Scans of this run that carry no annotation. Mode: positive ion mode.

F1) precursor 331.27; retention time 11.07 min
331.2692 | 39
314.1093 | 32
313.1032 | 100
303.0487 | 7
300.2536 | 8
299.1443 | 6
295.1527 | 8
287.1310 | 8
285.0346 | 10
283.1416 | 14
275.1529 | 28
258.2272 | 9
257.1620 | 88
251.1803 | 32
239.1256 | 9
168.9753 | 8
146.0504 | 8
111.8935 | 8

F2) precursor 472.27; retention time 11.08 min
455.1327 | 100
454.1632 | 39
453.2879 | 10
440.2883 | 3
437.1473 | 17
436.2395 | 4
428.1102 | 4
427.1213 | 4

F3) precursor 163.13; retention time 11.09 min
145.0000 | 7
134.9389 | 4
132.9154 | 9
120.9968 | 3
106.9831 | 100
100.9579 | 8
88.8966 | 30

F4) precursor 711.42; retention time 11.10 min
702.4403 | 5
701.6401 | 4
694.1609 | 33
693.0367 | 100
676.1987 | 11
675.0640 | 18
667.9929 | 3
667.3268 | 20
661.5678 | 5
657.2869 | 3
650.1887 | 4
649.2572 | 9
642.6107 | 3
631.0974 | 4
623.1266 | 4
507.3007 | 3
502.2073 | 3
277.2616 | 3

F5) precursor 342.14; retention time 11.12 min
325.0658 | 18
324.0809 | 61
323.2391 | 7
314.1455 | 4
310.2207 | 4
307.1909 | 5
306.1346 | 6
298.1156 | 5
297.1849 | 4
296.1118 | 10
282.3131 | 4
260.8678 | 4
209.0488 | 10
208.0590 | 8
175.1000 | 97
174.0517 | 100
157.1628 | 7
156.0189 | 10

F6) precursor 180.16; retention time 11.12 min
163.0047 | 48
161.9651 | 100
153.1709 | 3
152.0148 | 18
138.1191 | 13
136.9854 | 4
122.0990 | 4

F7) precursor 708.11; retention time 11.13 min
699.1161 | 6
691.1808 | 15
690.0884 | 100
689.2021 | 54
686.6545 | 7
677.3306 | 10
676.1984 | 11
675.3657 | 7
672.5852 | 6
672.0027 | 15
671.0737 | 7
665.2580 | 6
664.3475 | 19
663.3821 | 16
646.1245 | 5
645.4463 | 7
627.4721 | 5
618.2950 | 7

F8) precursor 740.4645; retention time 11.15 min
723.2559 | 100
722.1907 | 26
705.4807 | 3
704.4072 | 6
696.3563 | 4
678.2859 | 4
635.0992 | 4
617.1780 | 3

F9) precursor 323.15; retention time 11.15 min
306.0996 | 8
305.0833 | 100
295.2412 | 7
291.0261 | 4
287.0093 | 11
279.2188 | 6
278.1140 | 4
277.0934 | 13
263.0902 | 7
261.0755 | 4
259.1936 | 4
245.2546 | 3
235.1203 | 5

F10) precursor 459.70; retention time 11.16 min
443.0966 | 11
442.1856 | 90
441.1362 | 100
432.1235 | 5
428.1648 | 7
427.1192 | 5
424.1151 | 19
423.0851 | 21
416.1588 | 15
415.1926 | 16
414.1355 | 18
413.1217 | 11
399.2153 | 6
398.2416 | 8
397.1618 | 9
325.1637 | 16
321.2609 | 7
187.1160 | 6

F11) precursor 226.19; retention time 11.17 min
209.1414 | 60
208.0887 | 31
198.1872 | 7
184.1351 | 100
180.0688 | 10
167.1083 | 16
166.0407 | 49
165.0622 | 4
155.1575 | 5
124.9191 | 6
112.9728 | 11
107.0282 | 4
94.9298 | 5
92.9289 | 5
85.8799 | 20
82.9731 | 5
80.9543 | 7
72.0040 | 8

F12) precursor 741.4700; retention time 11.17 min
724.2097 | 100
723.2462 | 61
709.2497 | 3
705.9611 | 4
705.2230 | 9
697.2203 | 6
679.1909 | 4

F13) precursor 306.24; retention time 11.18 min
289.0394 | 4
288.1734 | 14
166.1349 | 100

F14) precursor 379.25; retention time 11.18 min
362.0914 | 37
361.0562 | 100
360.2390 | 10
351.0752 | 4
347.1743 | 5
343.1223 | 15
342.2293 | 3
335.1059 | 9
334.1777 | 6
333.1331 | 10
318.9918 | 3
317.2208 | 3
315.1399 | 5
231.1184 | 3

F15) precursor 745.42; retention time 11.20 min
728.2048 | 49
727.1666 | 100
723.9216 | 6
722.7722 | 14
714.4631 | 5
712.9902 | 8
710.0701 | 10
709.1536 | 16
702.2451 | 10
701.1841 | 14
686.8029 | 7
683.7501 | 6
683.1768 | 11
665.2404 | 8
657.4085 | 6
595.3762 | 5
463.5668 | 5
448.8611 | 6

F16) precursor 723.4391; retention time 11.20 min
714.4912 | 11
706.1294 | 23
705.2289 | 100
691.2113 | 4
687.9280 | 6
687.1554 | 20
680.1816 | 6
679.2554 | 19
678.3113 | 4
677.3584 | 6
669.9399 | 8
666.7510 | 4
661.4100 | 9
647.3488 | 4
634.4502 | 6
607.4429 | 4
595.3850 | 4
573.2371 | 4

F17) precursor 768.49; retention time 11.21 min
758.8782 | 10
751.0219 | 21
750.0842 | 100
740.3234 | 5
732.9745 | 12
732.1589 | 16
725.0093 | 10
724.2964 | 12
723.2582 | 41
722.2266 | 13
715.0435 | 8
706.1345 | 4
653.9861 | 6
652.9904 | 5
581.6021 | 5
577.2377 | 4
568.3795 | 5
441.1141 | 5

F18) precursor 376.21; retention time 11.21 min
359.1237 | 22
358.1273 | 100
357.2223 | 11
348.2047 | 3
340.2183 | 8
333.1152 | 3
332.2375 | 24
331.2140 | 5
330.0429 | 9
316.1102 | 5
302.1892 | 3
234.0893 | 13
206.0574 | 14
204.0971 | 4

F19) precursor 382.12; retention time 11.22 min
373.0388 | 16
364.9973 | 19
364.0230 | 100
346.9844 | 4
346.1617 | 8
338.1741 | 5
337.0111 | 5
336.1073 | 10
322.1781 | 5

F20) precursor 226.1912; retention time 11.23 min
210.1423 | 38
209.0699 | 100
199.0750 | 16
195.1828 | 5
191.1712 | 10
185.0626 | 38
184.1561 | 14
183.0477 | 4
181.0362 | 11
169.0465 | 7
168.0418 | 12
166.9604 | 43
165.9936 | 7
148.9832 | 4
124.9507 | 5
114.0627 | 4
113.0237 | 7
96.0213 | 4

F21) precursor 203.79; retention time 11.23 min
188.9861 | 5
187.1272 | 16
185.9940 | 100
185.0453 | 40
176.0402 | 26
174.9600 | 27
172.0954 | 5
168.0517 | 13
166.9864 | 5
162.0633 | 11
160.9155 | 14
160.0998 | 8
158.9189 | 9
143.8800 | 9
143.1875 | 6
137.9529 | 6
126.8760 | 5
126.0288 | 9

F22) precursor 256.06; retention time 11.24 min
239.0094 | 21
238.0984 | 52
237.1085 | 40
228.0917 | 10
227.0109 | 7
225.8786 | 6
214.1481 | 5
213.1552 | 8
211.9804 | 72
211.1395 | 8
209.9987 | 100
209.0611 | 80
196.1171 | 8
195.1296 | 8
175.0153 | 50
174.0549 | 10
130.1288 | 6
127.9956 | 6

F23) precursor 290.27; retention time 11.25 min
280.8503 | 7
273.0583 | 30
272.0939 | 100
262.0418 | 8
261.0635 | 4
260.1190 | 4
247.9620 | 7
247.1770 | 9
246.0710 | 15
245.1312 | 6
244.1889 | 15
234.2610 | 3
230.1641 | 8
228.0457 | 3
216.9321 | 4
214.2256 | 3
96.9459 | 17
95.0460 | 4

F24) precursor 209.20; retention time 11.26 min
192.0857 | 19
191.0093 | 100
181.0460 | 15
177.1146 | 5
173.0939 | 4
166.9992 | 10
166.1633 | 4
165.0184 | 4
162.9234 | 18
152.9243 | 5
151.1157 | 8
149.0966 | 12
127.0123 | 98
121.0746 | 5
99.9800 | 3

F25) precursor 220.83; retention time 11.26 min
204.0677 | 8
202.9970 | 100
202.0247 | 43
193.0304 | 13
192.0557 | 8
179.1670 | 9
177.9806 | 10
177.0601 | 13
176.0793 | 4
175.1198 | 10
174.0225 | 8
165.0019 | 5
162.1172 | 4
161.0237 | 10
159.0269 | 5
151.0471 | 6
150.0671 | 4
136.9802 | 5

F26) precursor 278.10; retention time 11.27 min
261.0826 | 13
260.0425 | 100
259.2163 | 11
250.1693 | 5
246.0249 | 4
236.0744 | 7
235.1141 | 7
234.0482 | 7
233.0098 | 7
232.0541 | 47
220.1083 | 5
219.1239 | 3
218.1861 | 7
203.9829 | 4
192.0228 | 4
190.1016 | 4
174.0571 | 13

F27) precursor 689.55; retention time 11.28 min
680.6257 | 8
679.6379 | 10
672.2446 | 26
671.0892 | 100
657.1865 | 9
654.5338 | 6
653.0956 | 23
646.1362 | 10
645.3125 | 11
635.8756 | 6
628.3014 | 5
627.1921 | 5
607.2993 | 8
590.2219 | 5
562.2017 | 4
561.4290 | 4
544.4143 | 5
543.2261 | 7

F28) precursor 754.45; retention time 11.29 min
737.6506 | 10
737.1105 | 100
736.1166 | 95
732.0310 | 5
722.2601 | 7
719.1885 | 12
718.2938 | 24
711.2333 | 8
710.3619 | 17
708.3998 | 5
692.2387 | 8
690.7066 | 5
674.1287 | 6
673.5720 | 7
626.1331 | 6
521.4568 | 5
492.0815 | 5
429.2736 | 5

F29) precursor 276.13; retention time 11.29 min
259.0905 | 20
257.9882 | 100
257.0295 | 3
248.1901 | 11
244.0641 | 4
240.1172 | 6
234.1928 | 12
232.0102 | 10
231.1303 | 7
230.1843 | 16
216.0630 | 10
190.0596 | 5

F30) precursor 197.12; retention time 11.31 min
179.0720 | 100
160.9910 | 12
151.0453 | 3
137.0334 | 4
134.9856 | 45
107.0747 | 3

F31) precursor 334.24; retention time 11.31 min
317.0140 | 18
316.1635 | 100
306.2667 | 6
302.1418 | 4
299.1110 | 4
298.1385 | 8
290.2009 | 6
288.9015 | 3
288.1348 | 13
280.0617 | 4
274.0198 | 6
273.0406 | 3
270.1081 | 3

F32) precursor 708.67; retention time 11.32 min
700.0836 | 6
691.0005 | 86
690.1226 | 100
686.5667 | 11
680.0665 | 6
676.4523 | 7
673.2540 | 10
672.1250 | 16
665.4005 | 17
664.5999 | 9
664.0867 | 12
663.3377 | 7
661.9927 | 14
655.2262 | 9
646.1913 | 7
636.3008 | 7
627.9470 | 6
366.2204 | 7

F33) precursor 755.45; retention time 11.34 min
746.3526 | 6
738.1034 | 66
737.1282 | 100
726.9401 | 7
722.8738 | 9
720.2236 | 6
719.0516 | 27
711.3661 | 13
710.1439 | 5
701.3391 | 6
695.3370 | 9
693.0950 | 13
675.2250 | 7
660.5760 | 5
636.3893 | 5
611.1805 | 6
596.2313 | 6
585.7647 | 6

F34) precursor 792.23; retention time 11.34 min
782.6027 | 6
775.8390 | 6
774.9963 | 15
774.2300 | 100
773.6892 | 15
773.1816 | 21
761.7774 | 11
756.2350 | 15
749.7317 | 10
748.4648 | 20
747.7279 | 8
747.1479 | 9
738.4089 | 15
732.5683 | 8
730.1335 | 18
712.2916 | 6
710.2018 | 5
646.2971 | 9

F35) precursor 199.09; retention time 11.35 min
180.9837 | 100
170.9988 | 11
157.9371 | 16
153.0158 | 16
139.0863 | 12
137.0147 | 9
135.1399 | 15
128.0639 | 9
125.0750 | 13
120.9347 | 19
110.9799 | 15
106.9588 | 10
99.9598 | 11
96.8874 | 31
95.0032 | 18
82.8949 | 30
81.0170 | 18
68.9979 | 16

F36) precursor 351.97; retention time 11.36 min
335.0818 | 5
334.1510 | 23
333.1521 | 12
316.1790 | 4
307.0604 | 3
306.0988 | 4
293.7664 | 4
292.8404 | 100

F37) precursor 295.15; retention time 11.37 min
285.7364 | 5
279.8040 | 4
278.1746 | 7
276.9857 | 100
276.1965 | 24
267.0999 | 6
263.0287 | 4
259.1226 | 13
258.1751 | 3
253.2207 | 3
251.1941 | 8
249.1623 | 15
248.2578 | 5
235.1924 | 7
232.9584 | 4
231.1501 | 5
215.1118 | 5
166.0522 | 8

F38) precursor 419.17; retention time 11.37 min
410.7058 | 5
402.1279 | 20
401.0996 | 100
400.2469 | 19
387.1184 | 5
384.2183 | 4
383.1170 | 18
382.3750 | 5
376.1722 | 4
375.1584 | 9
374.1397 | 9
373.1288 | 14
365.0582 | 4
359.1354 | 4
358.1258 | 4
357.0940 | 5
355.1106 | 5
339.1800 | 4

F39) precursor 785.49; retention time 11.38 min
770.6421 | 4
768.1857 | 77
767.1348 | 100
763.7338 | 3
755.4233 | 5
753.3568 | 10
750.2584 | 4
749.0741 | 19
741.3653 | 16
739.1649 | 5
723.3610 | 7
722.7004 | 3
720.1304 | 6
705.3535 | 5
619.7573 | 4
575.4388 | 4

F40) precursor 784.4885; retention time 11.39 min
774.9144 | 4
767.1490 | 100
766.1434 | 35
749.1650 | 4
748.2711 | 7
740.2524 | 9
722.2625 | 3
679.1478 | 4
652.0436 | 4
397.2762 | 5

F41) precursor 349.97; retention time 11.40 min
333.1739 | 4
332.1486 | 28
331.1825 | 15
314.1228 | 4
305.0794 | 3
304.1524 | 4
291.8799 | 3
290.9037 | 100
275.9088 | 4

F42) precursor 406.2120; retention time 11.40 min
389.0774 | 12
388.1630 | 100
387.3707 | 4
378.1654 | 4
376.2364 | 7
373.9619 | 4
371.0813 | 6
370.1261 | 16
362.1804 | 8
360.3057 | 12
352.2784 | 6
346.3707 | 3
344.1502 | 5
334.2119 | 6
326.1262 | 4
308.2517 | 4
216.1232 | 53

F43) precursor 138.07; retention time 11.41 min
121.0759 | 36
119.9625 | 69
109.8660 | 59
95.8979 | 100
94.0478 | 10

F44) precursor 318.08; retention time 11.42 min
301.0712 | 6
300.1078 | 36
282.1933 | 3
272.1897 | 4
257.1808 | 6
256.1967 | 20
179.0254 | 19
166.9560 | 100
151.9811 | 31

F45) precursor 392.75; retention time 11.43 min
384.1388 | 57
375.1083 | 82
374.0973 | 100
364.1736 | 5
362.1455 | 6
360.2170 | 5
357.1825 | 10
356.1315 | 12
349.1135 | 6
348.1714 | 11
347.1603 | 10
346.1418 | 12
339.1906 | 6
331.1555 | 7
330.2555 | 6
328.9653 | 4
328.2747 | 4
149.0273 | 7

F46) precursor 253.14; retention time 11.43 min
236.0156 | 8
235.0644 | 100
234.1059 | 15
225.0554 | 9
217.0926 | 13
210.9309 | 6
209.8648 | 3
209.0950 | 6
208.1262 | 3
207.0193 | 16
206.1421 | 6
197.0645 | 5
193.1210 | 6
189.0427 | 6
147.0659 | 5
106.9380 | 17

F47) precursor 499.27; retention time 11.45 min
490.7879 | 6
490.0597 | 7
482.1922 | 22
481.1897 | 100
480.4243 | 6
467.1355 | 13
464.1328 | 4
463.0733 | 14
455.1356 | 10
453.0286 | 8
437.3190 | 7
417.1060 | 7
393.0975 | 10
349.1192 | 43
305.0534 | 31
239.0264 | 8
217.0590 | 5
195.0162 | 15

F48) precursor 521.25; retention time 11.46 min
511.9187 | 10
504.1198 | 32
503.1269 | 100
502.1942 | 6
491.0518 | 4
490.1314 | 5
485.9370 | 5
484.9969 | 26
477.1530 | 14
476.2264 | 9
475.1992 | 15
467.9871 | 4
467.1886 | 6
459.1665 | 6
433.2141 | 7
389.2015 | 25
383.1665 | 5
345.1780 | 23

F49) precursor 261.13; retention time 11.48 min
244.1377 | 4
242.9939 | 31
242.1880 | 6
233.1383 | 4
229.0336 | 83
219.0500 | 39
217.9907 | 3
217.0610 | 28
215.0902 | 5
201.1655 | 3
172.9456 | 58
156.0275 | 4
154.9833 | 100
110.9469 | 3

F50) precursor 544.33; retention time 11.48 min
535.1120 | 7
527.0819 | 42
526.2153 | 100
525.6088 | 5
509.0265 | 16
508.2295 | 20
501.3086 | 7
500.1012 | 13
499.1028 | 53
498.1223 | 7
490.0991 | 5
481.2379 | 6
463.2760 | 5
385.1687 | 11
349.0345 | 32
305.0930 | 18
239.0453 | 8
195.0784 | 10

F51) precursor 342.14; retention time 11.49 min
332.8592 | 4
325.0226 | 19
324.0447 | 44
323.1934 | 7
306.1744 | 6
298.1962 | 8
297.1365 | 5
296.2078 | 10
282.1412 | 5
221.1272 | 4
208.9352 | 8
208.0285 | 8
175.0767 | 60
174.0212 | 100
157.0681 | 5
156.0396 | 9

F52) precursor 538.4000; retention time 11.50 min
528.9430 | 4
521.0800 | 28
520.2183 | 70
519.5301 | 4
507.1519 | 4
506.1660 | 5
502.9090 | 20
502.0806 | 6
494.1740 | 13
493.2175 | 5
492.0707 | 5
484.3492 | 22
474.9489 | 4
473.9227 | 5
466.1375 | 5
448.4133 | 6
406.3698 | 100
388.3374 | 6

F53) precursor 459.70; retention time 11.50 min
442.9980 | 5
442.1513 | 63
441.1155 | 100
432.2102 | 3
424.0630 | 8
423.1646 | 15
416.2273 | 20
415.2070 | 12
414.0718 | 9
413.1094 | 15
406.0024 | 4
398.3243 | 6
397.0620 | 4
371.2637 | 4
360.1942 | 4

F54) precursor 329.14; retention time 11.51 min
320.3533 | 3
312.0233 | 19
311.0862 | 100
300.9281 | 7
299.1613 | 7
297.1316 | 4
293.0573 | 25
286.0454 | 4
285.1401 | 15
284.1113 | 7
283.1187 | 13
270.2489 | 3
269.2460 | 7
264.9651 | 11
257.1210 | 4
256.2437 | 3
255.0360 | 3
231.0857 | 4

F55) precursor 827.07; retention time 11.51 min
818.5524 | 10
809.9628 | 9
809.1968 | 100
808.4061 | 91
804.3131 | 15
797.4363 | 10
795.4356 | 10
791.1782 | 34
790.2360 | 11
782.9011 | 26
782.2594 | 26
780.1726 | 17
773.2015 | 13
772.5134 | 9
755.6666 | 9
754.9907 | 9
704.2568 | 11
589.3267 | 12

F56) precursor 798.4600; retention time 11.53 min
789.5385 | 5
781.1622 | 80
780.1609 | 100
768.2864 | 9
767.2767 | 4
763.0953 | 17
762.2295 | 14
754.1475 | 29
736.1628 | 7
729.4885 | 4
714.4797 | 6
683.4070 | 4
681.6351 | 4
675.4691 | 7
524.2548 | 4
455.1021 | 6
308.9897 | 8
259.2511 | 4

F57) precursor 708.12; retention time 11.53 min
698.2672 | 5
691.1916 | 12
690.1931 | 100
689.1681 | 48
681.2675 | 5
677.0422 | 8
675.1779 | 10
672.0958 | 21
671.1606 | 10
665.5114 | 8
664.1890 | 21
663.3492 | 16
653.5435 | 6
646.3387 | 13
645.4081 | 7
636.5741 | 5
628.2369 | 6
626.9299 | 5

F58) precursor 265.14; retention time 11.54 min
265.1424 | 7
248.1341 | 6
247.0482 | 100
237.1289 | 8
229.0991 | 12
223.0809 | 8
221.1218 | 5
219.1265 | 11
209.1012 | 4
207.0147 | 5
205.0109 | 8
202.9210 | 4
201.0556 | 6
195.1738 | 5

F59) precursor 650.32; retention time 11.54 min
633.1899 | 19
632.1961 | 100
631.5580 | 14
618.1779 | 11
615.1329 | 14
614.1764 | 13
607.2623 | 5
606.2560 | 23
605.3055 | 10
604.2033 | 4
597.1548 | 5
588.2911 | 14
579.2751 | 5
577.4208 | 7
570.3489 | 5
551.3151 | 4
547.3331 | 4
516.1353 | 4

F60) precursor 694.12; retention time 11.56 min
685.7891 | 6
684.4875 | 10
677.2655 | 5
676.1176 | 100
675.2950 | 60
674.7111 | 6
663.1706 | 4
662.3061 | 7
658.2355 | 17
657.2025 | 7
650.3297 | 12
649.1608 | 22
632.4058 | 4
631.4379 | 6
630.3298 | 9
614.2049 | 4
605.1462 | 5
575.7372 | 4

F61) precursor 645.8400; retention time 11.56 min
636.7552 | 9
628.1391 | 100
627.0829 | 99
617.2220 | 6
614.9477 | 9
614.1265 | 10
611.1682 | 5
610.2200 | 26
609.2296 | 10
602.2774 | 13
601.3171 | 21
600.0510 | 7
599.2117 | 8
592.2982 | 10
591.2623 | 5
583.2252 | 10
555.3066 | 6
455.3073 | 5

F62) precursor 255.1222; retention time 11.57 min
238.0859 | 13
237.1273 | 100
236.1984 | 8
227.0550 | 19
223.1623 | 3
219.2403 | 19
213.0552 | 4
212.1386 | 4
210.9980 | 9
210.0114 | 5
209.2265 | 14
198.9507 | 5
196.8617 | 4
195.1182 | 9
181.1657 | 4
177.0317 | 4
171.1489 | 3
130.1738 | 4

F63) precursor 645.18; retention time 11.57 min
635.8808 | 12
628.0596 | 9
627.1618 | 100
626.3665 | 50
623.0212 | 6
609.9108 | 7
608.9871 | 19
601.1273 | 15
600.2292 | 11
599.1720 | 5
598.3752 | 5
590.5740 | 4
584.4863 | 5
583.1227 | 10
564.9656 | 4
556.3269 | 5
517.1740 | 8
469.9127 | 5

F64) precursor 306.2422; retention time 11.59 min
289.1345 | 10
288.0305 | 24
262.0977 | 4
260.1068 | 4
201.0951 | 5
200.1469 | 19
180.1304 | 100
166.1386 | 4
131.9835 | 13

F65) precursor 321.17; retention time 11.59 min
304.0806 | 7
303.0850 | 100
293.0985 | 6
285.2368 | 13
277.2342 | 12
276.2385 | 7
275.0876 | 12
261.0303 | 7
259.1116 | 4
257.0311 | 4

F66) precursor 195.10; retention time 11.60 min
178.0879 | 9
177.0061 | 100
167.0967 | 6
159.0768 | 6
153.9961 | 5
153.0409 | 42
151.0415 | 6
149.0368 | 25
138.0965 | 14
136.9702 | 7
135.0101 | 11
132.9286 | 12
125.1005 | 4
123.1035 | 5
121.0350 | 5
111.1078 | 4
107.0740 | 3
88.9048 | 7

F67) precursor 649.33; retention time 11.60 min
640.2798 | 13
639.5515 | 10
633.3947 | 5
632.0552 | 23
631.1017 | 100
630.2747 | 7
627.0637 | 4
613.0593 | 17
606.0657 | 7
605.1801 | 12
604.3889 | 5
603.1502 | 3
595.2603 | 3
588.2512 | 3
585.8633 | 3
585.0739 | 6
567.3799 | 4
519.3511 | 3

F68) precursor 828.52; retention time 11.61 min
811.2410 | 94
810.2177 | 100
809.6773 | 4
800.3788 | 4
793.1153 | 5
792.5417 | 4
791.9775 | 16
784.1347 | 28
778.1060 | 10
766.4101 | 6
749.1531 | 7
748.0068 | 4
746.1882 | 4
738.6901 | 5
489.9862 | 4
397.1146 | 7
371.3697 | 4
367.3461 | 5

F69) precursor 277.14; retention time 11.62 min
260.0954 | 8
259.0475 | 100
258.1889 | 3
249.2494 | 10
245.0812 | 5
241.0938 | 7
235.1311 | 12
233.1013 | 8
232.1344 | 4
231.1305 | 6
219.1227 | 4
217.0146 | 7
213.1721 | 3
205.1568 | 4

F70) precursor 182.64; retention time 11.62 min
167.0319 | 9
166.1839 | 7
164.9529 | 100
164.0461 | 90
155.1258 | 15
153.9770 | 21
150.0469 | 9
141.9462 | 39
141.0384 | 14
139.9159 | 37
139.0428 | 11
138.1079 | 6
137.0401 | 16
136.0965 | 7
126.0200 | 4
123.9423 | 9
123.0973 | 13
122.0029 | 5

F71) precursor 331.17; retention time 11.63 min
314.0812 | 14
313.1284 | 100
303.1118 | 14
301.1790 | 4
295.1334 | 8
288.1465 | 4
286.9997 | 9
286.2073 | 4
285.1165 | 21
275.1427 | 11
271.1542 | 12
269.2273 | 4
268.1366 | 5
267.0406 | 6
257.0347 | 10
243.2569 | 4
229.0359 | 4

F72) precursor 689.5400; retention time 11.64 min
672.2686 | 33
671.1818 | 100
659.2811 | 7
656.9642 | 5
654.0298 | 10
653.1594 | 26
650.1952 | 6
646.3409 | 10
645.3937 | 20
644.5477 | 11
638.1595 | 5
628.1677 | 4
627.2383 | 12
615.0984 | 5
609.2793 | 5
562.2455 | 5
544.5895 | 4
363.1268 | 4

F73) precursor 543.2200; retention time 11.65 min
534.7665 | 9
533.7699 | 7
526.1821 | 100
525.1663 | 97
524.1285 | 27
515.2692 | 9
508.1624 | 7
507.1292 | 17
506.1779 | 8
499.2123 | 14
498.2396 | 37
497.0952 | 7
489.2595 | 5
466.1541 | 6
463.1066 | 5
461.1650 | 7
352.0724 | 90
335.1396 | 65

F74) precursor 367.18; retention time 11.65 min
350.0847 | 15
349.0286 | 100
348.2787 | 11
339.3596 | 4
335.1695 | 6
332.2439 | 4
331.0500 | 15
323.1931 | 12
322.0200 | 6
321.0831 | 15
307.0659 | 3
305.1888 | 4
303.1585 | 4
289.1463 | 4
285.0834 | 4

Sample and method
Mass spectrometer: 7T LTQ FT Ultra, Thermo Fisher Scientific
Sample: method: reverse phase LC, positive ESI, FT-ICR; run type: pooled QC
Project: MetaboLights MTBLS281 - GNPS Sponge exhalent seawater contains a unique chemical profile of dissolved organic matter
Keywords: Coral reef sea water
